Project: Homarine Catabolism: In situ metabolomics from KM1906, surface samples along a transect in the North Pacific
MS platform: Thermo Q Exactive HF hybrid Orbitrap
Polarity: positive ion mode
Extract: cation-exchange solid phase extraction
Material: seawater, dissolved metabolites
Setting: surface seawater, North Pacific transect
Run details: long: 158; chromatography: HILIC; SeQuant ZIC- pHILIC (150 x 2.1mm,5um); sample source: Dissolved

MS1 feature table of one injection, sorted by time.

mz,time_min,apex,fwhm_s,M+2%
155.107,10.13,1.8e4,7,-
182.048,10.13,1.8e4,67,-
181.122,10.13,1.6e4,96,-
198.149,10.13,1.5e4,17,-
154.050,10.15,4.2e4,14,-
299.067,10.15,2.3e4,15,-
73.040,10.15,1.4e4,5,-
317.018,10.16,1.5e4,12,-
176.139,10.18,1.7e4,4,-
479.864,10.18,1.6e4,15,-
297.973,10.19,3.0e4,16,-
268.118,10.19,2.3e4,26,-
381.956,10.19,1.7e4,12,-
169.122,10.19,1.4e4,37,-
205.068,10.21,3.7e4,20,-
124.041,10.21,1.9e4,14,-
226.035,10.21,1.9e4,38,-
315.984,10.21,1.9e4,17,-
218.139,10.21,1.7e4,15,-
194.103,10.21,1.4e4,9,-
291.965,10.22,1.8e4,21,-
487.080,10.22,1.7e4,17,-
73.085,10.22,1.4e4,52,-
111.067,10.24,4.6e4,75,-
117.103,10.24,2.3e4,190,-
107.061,10.24,2.1e4,29,-
106.066,10.24,1.9e4,13,-
128.144,10.24,1.5e4,17,-
96.056,10.25,4.5e4,11,-
120.056,10.25,3.4e4,14,-
84.081,10.25,1.8e4,21,-
110.060,10.25,1.6e4,24,-
70.041,10.25,1.5e4,22,-
144.081,10.25,1.4e4,16,-
85.051,10.27,4.0e4,11,-
156.991,10.27,3.1e4,78,-
369.135,10.27,2.0e4,39,-
147.080,10.27,1.7e4,21,-
367.072,10.27,1.7e4,17,-
102.067,10.27,1.7e4,33,-
179.064,10.27,1.6e4,15,-
164.971,10.27,1.6e4,28,-
113.046,10.27,1.5e4,9,-
230.916,10.29,2.8e4,59,-
109.076,10.29,2.0e4,95,-
136.062,10.29,1.8e4,36,-
92.071,10.29,1.6e4,95,-
106.075,10.29,1.6e4,9,-
164.092,10.29,1.5e4,21,-
162.076,10.30,3.6e4,15,-
155.118,10.30,1.5e4,35,-
200.092,10.32,1.9e4,22,-
436.343,10.32,1.8e4,40,-
142.996,10.32,1.7e4,8,-
90.055,10.33,6.3e4,20,-
159.077,10.33,4.2e4,15,-
117.066,10.33,1.8e4,79,-
329.134,10.33,1.8e4,16,-
211.048,10.33,1.7e4,23,-
227.201,10.33,1.4e4,7,-
127.074,10.35,4.7e4,6,-
178.123,10.35,2.2e4,56,-
158.118,10.35,1.7e4,60,-
473.897,10.35,1.7e4,19,-
175.054,10.35,1.6e4,10,-
115.087,10.35,1.4e4,35,-
124.041,10.36,1.5e4,14,-
430.025,10.36,1.5e4,22,-
140.143,10.36,1.5e4,21,-
101.108,10.38,4.3e4,108,-
208.935,10.38,4.2e4,183,-
77.039,10.38,3.3e4,20,-
194.997,10.38,1.4e4,4,-
209.154,10.38,1.4e4,33,-
141.955,10.39,5.2e4,22,-
141.983,10.39,1.6e4,16,-
162.984,10.41,2.9e4,82,-
360.852,10.41,1.9e4,28,-
225.135,10.41,1.8e4,7,-
186.197,10.41,1.7e4,28,-
232.114,10.41,1.5e4,8,-
193.134,10.41,1.4e4,17,-
73.040,10.42,2.0e4,15,-
222.950,10.42,1.7e4,34,-
72.045,10.42,1.5e4,12,-
209.013,10.42,1.5e4,23,-
381.298,10.44,1.7e4,24,-
98.061,10.46,1.6e4,55,-
97.065,10.46,1.4e4,14,-
174.088,10.46,1.4e4,6,-
116.127,10.46,1.4e4,35,-
335.978,10.47,4.6e4,108,-
234.134,10.47,2.5e4,50,-
163.937,10.47,2.1e4,15,-
129.957,10.47,1.8e4,10,-
188.948,10.47,1.8e4,27,-
229.118,10.47,1.6e4,9,-
120.066,10.49,4.5e4,18,-
136.950,10.49,2.4e4,42,-
422.870,10.49,1.8e4,67,-
141.091,10.49,1.4e4,15,-
267.002,10.50,5.1e4,15,-
223.038,10.50,3.3e4,16,-
266.101,10.50,2.2e4,81,-
240.065,10.50,2.1e4,15,-
124.051,10.50,2.1e4,47,-
186.944,10.50,1.7e4,37,-
252.046,10.50,1.5e4,31,-
198.149,10.50,1.5e4,25,-
333.056,10.50,1.5e4,12,-
105.068,10.50,1.5e4,9,-
203.103,10.52,5.5e4,30,-
176.092,10.52,5.1e4,37,-
210.930,10.52,2.1e4,38,-
108.081,10.52,2.0e4,35,-
296.918,10.52,1.8e4,9,-
153.077,10.52,1.6e4,47,-
304.900,10.54,2.1e4,49,-
174.994,10.54,2.0e4,79,-
246.099,10.54,1.6e4,19,-
128.107,10.54,1.5e4,20,-
140.143,10.54,1.5e4,24,-
301.885,10.55,1.5e4,10,-
314.147,10.57,1.6e4,27,-
107.086,10.57,1.6e4,14,-
212.165,10.57,1.6e4,8,-
476.892,10.57,1.6e4,12,-
245.021,10.58,4.7e4,12,-
354.099,10.58,3.2e4,94,-
200.968,10.58,2.5e4,54,-
268.893,10.60,1.9e4,64,-
102.055,10.60,1.7e4,28,-
284.295,10.60,1.6e4,76,-
392.960,10.60,1.5e4,16,-
202.922,10.61,6.4e4,39,-
318.896,10.61,2.3e4,39,-
214.984,10.61,2.3e4,96,-
174.087,10.61,2.0e4,21,-
334.090,10.61,2.0e4,37,-
179.064,10.61,2.0e4,14,-
210.076,10.61,1.9e4,23,-
106.972,10.61,1.8e4,81,-
380.858,10.61,1.8e4,26,-
360.852,10.61,1.7e4,25,-
155.107,10.61,1.7e4,20,-
198.950,10.61,1.6e4,21,-
234.918,10.63,6.1e4,67,-
203.956,10.63,5.2e4,25,-
60.058,10.63,4.1e4,45,-
227.266,10.63,1.8e4,37,-
170.154,10.63,1.7e4,17,-
129.957,10.63,1.5e4,15,-
456.883,10.63,1.5e4,16,-
206.103,10.63,1.5e4,14,-
116.053,10.63,1.5e4,9,-
122.072,10.65,2.0e4,85,-
250.128,10.66,4.6e4,22,-
360.324,10.66,1.7e4,13,-
220.925,10.66,1.7e4,23,-
680.481,10.66,1.5e4,5,-
294.155,10.68,2.2e4,16,-
299.943,10.68,1.8e4,47,-
322.867,10.68,1.8e4,45,-
165.068,10.68,1.6e4,10,-
125.082,10.68,1.6e4,11,-
243.207,10.68,1.5e4,7,-
77.039,10.69,2.5e4,9,-
274.910,10.69,1.8e4,46,-
155.118,10.69,1.7e4,25,-
416.373,10.69,1.6e4,23,-
142.086,10.69,1.5e4,8,-
120.972,10.71,2.0e4,36,-
188.128,10.71,1.9e4,30,-
354.939,10.71,1.5e4,14,-
252.144,10.73,3.8e4,22,-
343.154,10.73,1.6e4,29,-
314.886,10.73,1.6e4,19,-
151.097,10.74,1.8e4,20,-
384.359,10.74,1.7e4,11,-
298.909,10.76,1.6e4,7,-
206.103,10.76,1.4e4,6,-
77.039,10.79,2.3e4,5,-
108.081,10.79,1.5e4,28,-
117.139,10.80,1.4e4,42,-
99.056,10.82,5.6e4,4,-
214.003,10.82,5.3e4,17,-
249.013,10.82,1.9e4,15,-
152.128,10.82,1.5e4,17,-
63.064,10.83,3.3e4,18,-
381.298,10.83,1.8e4,40,-
202.108,10.83,1.4e4,17,-
215.038,10.85,3.1e4,17,-
250.046,10.85,2.1e4,11,-
279.975,10.85,1.8e4,18,-
189.985,10.85,1.7e4,14,-
116.053,10.85,1.5e4,8,-
360.180,10.85,1.5e4,17,-
84.058,10.87,4.1e4,29,-
88.022,10.87,2.1e4,24,-
170.154,10.87,1.5e4,18,-
